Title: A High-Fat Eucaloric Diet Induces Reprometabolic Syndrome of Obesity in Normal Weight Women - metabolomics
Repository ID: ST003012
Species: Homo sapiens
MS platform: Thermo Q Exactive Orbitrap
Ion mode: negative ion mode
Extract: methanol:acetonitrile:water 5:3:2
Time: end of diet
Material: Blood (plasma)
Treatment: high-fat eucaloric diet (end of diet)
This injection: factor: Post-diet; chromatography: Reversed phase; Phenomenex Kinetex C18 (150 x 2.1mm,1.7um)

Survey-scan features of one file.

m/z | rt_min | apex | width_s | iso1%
104.024 | 2.03 | 1.2e5 | 1 | -
269.176 | 2.03 | 8.7e4 | 11 | -
98.035 | 2.03 | 7.4e4 | 4 | -
599.321 | 2.03 | 5.7e4 | 3 | -
433.237 | 2.03 | 5.1e4 | 4 | -
185.118 | 2.04 | 4.4e4 | 5 | -
141.066 | 2.04 | 4.2e4 | 4 | -
297.047 | 2.05 | 2.5e5 | 2 | -
145.923 | 2.05 | 4.6e4 | 4 | -
298.047 | 2.05 | 4.4e4 | 1 | -
503.109 | 2.05 | 2.9e5 | 9 | -
215.051 | 2.05 | 1.8e5 | 2 | -
153.091 | 2.05 | 1.4e5 | 4 | -
612.332 | 2.05 | 1.1e5 | 5 | -
92.839 | 2.05 | 8.5e4 | 4 | -
315.058 | 2.05 | 6.4e4 | 2 | -
805.580 | 2.05 | 5.9e4 | 15 | -
505.106 | 2.05 | 5.7e4 | 7 | -
502.112 | 2.05 | 4.4e4 | 5 | -
137.891 | 2.05 | 4.3e4 | 1 | -
191.107 | 2.06 | 1.1e5 | 7 | -
521.119 | 2.06 | 8.6e4 | 7 | -
507.157 | 2.06 | 8.4e4 | 7 | -
446.140 | 2.06 | 6.3e4 | 8 | -
748.569 | 2.06 | 4.2e4 | 3 | -
159.117 | 2.06 | 1.2e5 | 3 | -
581.367 | 2.06 | 1.0e5 | 8 | -
299.187 | 2.06 | 7.4e4 | 5 | -
225.089 | 2.06 | 7.3e4 | 3 | -
133.059 | 2.06 | 7.0e4 | 7 | -
183.067 | 2.06 | 7.0e4 | 3 | -
437.291 | 2.06 | 6.9e4 | 2 | -
125.054 | 2.06 | 4.4e4 | 3 | -
451.307 | 2.06 | 4.2e4 | 2 | -
237.150 | 2.07 | 7.9e4 | 3 | -
626.347 | 2.07 | 6.8e4 | 5 | -
371.226 | 2.07 | 6.5e4 | 16 | -
375.258 | 2.07 | 6.2e4 | 15 | -
552.331 | 2.07 | 6.1e4 | 7 | -
802.561 | 2.07 | 2.3e5 | 22 | 47
816.578 | 2.07 | 1.8e5 | 24 | -
291.160 | 2.07 | 7.5e4 | 4 | -
566.347 | 2.08 | 4.1e5 | 6 | 30
371.139 | 2.08 | 2.8e5 | 6 | 18
582.378 | 2.08 | 2.7e5 | 16 | 34
285.066 | 2.08 | 2.5e5 | 2 | -
224.027 | 2.08 | 2.5e5 | 2 | -
445.138 | 2.08 | 2.2e5 | 11 | -
225.025 | 2.08 | 1.5e5 | 2 | -
311.118 | 2.08 | 1.5e5 | 6 | -
407.283 | 2.08 | 1.4e5 | 18 | -
779.565 | 2.08 | 1.2e5 | 22 | -
155.107 | 2.08 | 1.1e5 | 5 | -
504.110 | 2.08 | 1.0e5 | 9 | -
538.316 | 2.08 | 1.0e5 | 6 | -
91.021 | 2.08 | 1.0e5 | 2 | -
885.550 | 2.08 | 8.8e4 | 13 | -
422.257 | 2.08 | 8.7e4 | 6 | -
445.193 | 2.08 | 8.3e4 | 3 | -
367.198 | 2.08 | 8.2e4 | 8 | -
418.271 | 2.08 | 8.1e4 | 8 | -
248.961 | 2.08 | 8.0e4 | 11 | -
436.283 | 2.08 | 7.4e4 | 4 | -
157.900 | 2.08 | 6.6e4 | 10 | -
197.191 | 2.08 | 6.1e4 | 4 | -
272.187 | 2.08 | 5.9e4 | 2 | -
262.976 | 2.08 | 5.5e4 | 6 | -
281.176 | 2.08 | 4.6e4 | 2 | -
431.247 | 2.08 | 4.6e4 | 10 | -
295.228 | 2.08 | 4.5e4 | 6 | -
311.014 | 2.08 | 3.9e4 | 2 | -
119.034 | 2.09 | 3.4e5 | 28 | -
431.177 | 2.09 | 2.6e5 | 3 | 29
359.263 | 2.09 | 2.1e5 | 8 | -
271.192 | 2.09 | 1.7e5 | 2 | -
286.203 | 2.09 | 1.6e5 | 2 | -
420.153 | 2.09 | 1.1e5 | 10 | -
365.183 | 2.09 | 1.0e5 | 8 | -
226.181 | 2.09 | 7.0e4 | 1 | -
859.533 | 2.09 | 5.7e4 | 11 | -
359.245 | 2.09 | 5.2e4 | 4 | -
391.234 | 2.09 | 5.2e4 | 5 | -
319.195 | 2.09 | 5.1e4 | 7 | -
159.938 | 2.09 | 3.8e4 | 3 | -
580.363 | 2.09 | 3.6e5 | 9 | -
421.263 | 2.09 | 1.4e5 | 14 | -
421.149 | 2.09 | 1.4e5 | 12 | -
501.111 | 2.09 | 1.2e5 | 11 | -
404.256 | 2.09 | 8.3e4 | 11 | -
828.577 | 2.09 | 5.7e4 | 17 | -
480.310 | 2.09 | 5.4e4 | 6 | -
850.561 | 2.09 | 5.0e4 | 15 | -
295.192 | 2.09 | 4.9e4 | 2 | -
395.240 | 2.09 | 4.0e4 | 2 | -
162.953 | 2.10 | 3.9e5 | 3 | -
817.581 | 2.10 | 1.0e5 | 25 | -
164.950 | 2.10 | 7.0e4 | 2 | -
135.019 | 2.10 | 4.8e4 | 3 | -
360.266 | 2.10 | 4.6e4 | 4 | -
842.593 | 2.10 | 4.3e4 | 4 | -
167.107 | 2.11 | 1.5e5 | 7 | -
277.145 | 2.11 | 1.3e5 | 3 | -
223.134 | 2.11 | 5.2e4 | 5 | -
282.208 | 2.11 | 3.0e5 | 5 | 22
353.184 | 2.11 | 1.0e5 | 6 | -
435.279 | 2.11 | 9.5e4 | 11 | -
319.177 | 2.11 | 5.8e4 | 6 | -
347.226 | 2.11 | 5.1e4 | 4 | -
417.268 | 2.12 | 3.0e5 | 12 | -
447.172 | 2.12 | 2.3e5 | 10 | -
468.191 | 2.12 | 2.0e5 | 8 | -
425.131 | 2.12 | 1.0e5 | 14 | -
193.123 | 2.13 | 3.1e5 | 3 | -
433.152 | 2.13 | 1.9e5 | 8 | -
804.576 | 2.13 | 1.4e5 | 24 | -
219.102 | 2.13 | 8.9e4 | 2 | -
497.168 | 2.13 | 8.5e4 | 8 | -
207.139 | 2.13 | 6.6e4 | 2 | -
448.169 | 2.14 | 1.1e5 | 8 | -
159.117 | 2.14 | 8.8e4 | 1 | -
249.149 | 2.14 | 6.7e4 | 2 | -
459.203 | 2.14 | 4.0e5 | 4 | 28
309.208 | 2.14 | 3.3e5 | 3 | 18
371.066 | 2.14 | 7.0e4 | 2 | -
473.219 | 2.15 | 4.0e5 | 4 | 33
211.134 | 2.15 | 2.8e5 | 2 | -
357.247 | 2.15 | 1.4e5 | 16 | -
343.268 | 2.15 | 8.5e4 | 19 | -
481.266 | 2.15 | 8.3e4 | 9 | -
94.028 | 2.15 | 7.6e4 | 3 | -
229.181 | 2.15 | 3.0e5 | 7 | 19
491.144 | 2.15 | 1.1e5 | 11 | -
339.236 | 2.15 | 1.1e5 | 21 | -
368.163 | 2.15 | 1.0e5 | 10 | -
129.975 | 2.15 | 8.0e4 | 8 | -
327.218 | 2.15 | 6.8e4 | 7 | -
213.186 | 2.15 | 6.5e4 | 17 | -
285.186 | 2.15 | 6.1e4 | 2 | -
297.207 | 2.15 | 5.9e4 | 4 | -
119.043 | 2.16 | 5.8e4 | 2 | -
509.261 | 2.16 | 5.5e4 | 6 | -
225.110 | 2.16 | 1.1e5 | 2 | -
487.419 | 2.16 | 1.0e5 | 2 | -
463.329 | 2.16 | 8.4e4 | 2 | -
285.207 | 2.17 | 2.8e5 | 3 | -
158.975 | 2.17 | 5.1e4 | 3 | -
752.552 | 2.18 | 4.2e4 | 3 | -
371.244 | 2.18 | 8.1e4 | 3 | -
428.874 | 2.18 | 7.5e4 | 2 | -
688.582 | 2.18 | 6.5e4 | 2 | -
91.020 | 2.19 | 2.0e5 | 1 | -
225.149 | 2.19 | 1.3e5 | 3 | -
505.160 | 2.19 | 8.5e4 | 8 | -
864.576 | 2.19 | 5.3e4 | 11 | -
375.319 | 2.19 | 4.9e4 | 2 | -
411.385 | 2.19 | 1.2e5 | 6 | -
66.008 | 2.19 | 9.8e4 | 5 | -
94.003 | 2.19 | 8.7e4 | 6 | -
100.998 | 2.19 | 7.3e4 | 3 | -
115.014 | 2.19 | 6.3e4 | 5 | -
297.047 | 2.20 | 1.9e5 | 2 | -
94.040 | 2.20 | 1.6e5 | 4 | -
253.181 | 2.20 | 1.4e5 | 3 | -
359.084 | 2.20 | 1.2e5 | 2 | -
122.032 | 2.21 | 7.5e4 | 3 | -
257.176 | 2.22 | 3.8e5 | 2 | -
504.164 | 2.22 | 1.6e5 | 11 | -
139.061 | 2.22 | 7.2e4 | 4 | -
315.254 | 2.23 | 1.0e5 | 5 | -
241.181 | 2.23 | 2.9e5 | 7 | -
127.050 | 2.23 | 2.3e5 | 57 | -
255.197 | 2.23 | 1.8e5 | 9 | -
299.223 | 2.23 | 1.0e5 | 2 | -
169.061 | 2.23 | 9.8e4 | 10 | -
205.109 | 2.23 | 9.5e4 | 5 | -
159.030 | 2.23 | 8.9e4 | 5 | -
367.214 | 2.24 | 3.1e5 | 14 | -
765.527 | 2.24 | 3.1e5 | 20 | -
426.188 | 2.24 | 3.0e5 | 17 | -
722.514 | 2.24 | 2.7e5 | 25 | -
307.194 | 2.24 | 1.9e5 | 13 | -
531.249 | 2.24 | 1.3e5 | 23 | -
453.322 | 2.24 | 1.2e5 | 2 | -
467.252 | 2.24 | 1.0e5 | 24 | -
126.030 | 2.24 | 8.6e4 | 3 | -
612.406 | 2.24 | 6.8e4 | 4 | -
343.171 | 2.24 | 6.8e4 | 5 | -
617.483 | 2.24 | 6.5e4 | 3 | -
82.947 | 2.24 | 5.2e4 | 11 | -
87.839 | 2.24 | 8.6e4 | 21 | -
244.120 | 2.24 | 7.7e4 | 3 | -
740.521 | 2.24 | 6.5e4 | 13 | -
175.098 | 2.25 | 3.8e5 | 2 | -
112.050 | 2.25 | 3.8e5 | 2 | -
110.071 | 2.25 | 3.4e5 | 1 | -
405.305 | 2.25 | 2.7e5 | 17 | 28
119.035 | 2.25 | 2.7e5 | 2 | -
152.082 | 2.25 | 2.1e5 | 3 | -
92.032 | 2.25 | 2.1e5 | 3 | -
126.066 | 2.25 | 1.3e5 | 8 | -
